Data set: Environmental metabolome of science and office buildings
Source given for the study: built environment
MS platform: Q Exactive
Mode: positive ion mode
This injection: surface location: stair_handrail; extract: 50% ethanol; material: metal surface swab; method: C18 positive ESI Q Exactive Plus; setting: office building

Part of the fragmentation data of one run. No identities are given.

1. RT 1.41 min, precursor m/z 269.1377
INTENSE, above 40% of base peak:
269.136
MODERATE, 10-40%:
123.080 246.043 125.060 95.085 84.081 251.125 99.044 101.060 233.116 81.070 141.091 95.049 209.078

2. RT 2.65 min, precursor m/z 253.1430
INTENSE, above 40% of base peak:
253.142
MODERATE, 10-40%:
235.130 235.093 217.122 189.127 109.065 107.085 85.065 123.080 95.049 125.060 99.044 209.117 105.070

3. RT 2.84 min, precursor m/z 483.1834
INTENSE, above 40% of base peak:
483.184
FAINT, below 10%:
137.060 70.065 191.104 154.123 138.063 465.222 87.044 95.049 140.068 86.096 172.134 351.141 184.073

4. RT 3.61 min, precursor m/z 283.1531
INTENSE, above 40% of base peak:
283.152
MODERATE, 10-40%:
247.133 76.039 95.085 163.111 89.060 265.146 191.106 181.122 81.070 107.085 109.101 99.044 137.096

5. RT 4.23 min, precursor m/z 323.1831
INTENSE, above 40% of base peak:
323.183
MODERATE, 10-40%:
95.085
FAINT, below 10%:
81.070 159.117 305.175 107.085 93.070 287.165 262.216 105.070 135.080 133.101 123.080 119.086

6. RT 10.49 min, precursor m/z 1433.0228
INTENSE, above 40% of base peak:
1433.023 1432.023

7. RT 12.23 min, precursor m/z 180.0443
INTENSE, above 40% of base peak:
116.972 56.965 139.988 97.991
MODERATE, 10-40%:
113.964 116.002 111.968 131.974 139.018
FAINT, below 10%:
154.990 129.979 72.937 98.961 157.974

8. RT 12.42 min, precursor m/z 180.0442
INTENSE, above 40% of base peak:
111.968 113.964 129.979
MODERATE, 10-40%:
157.974 116.972 131.974 56.965 139.963 139.988 70.942 97.991 152.995 72.937
FAINT, below 10%:
116.002
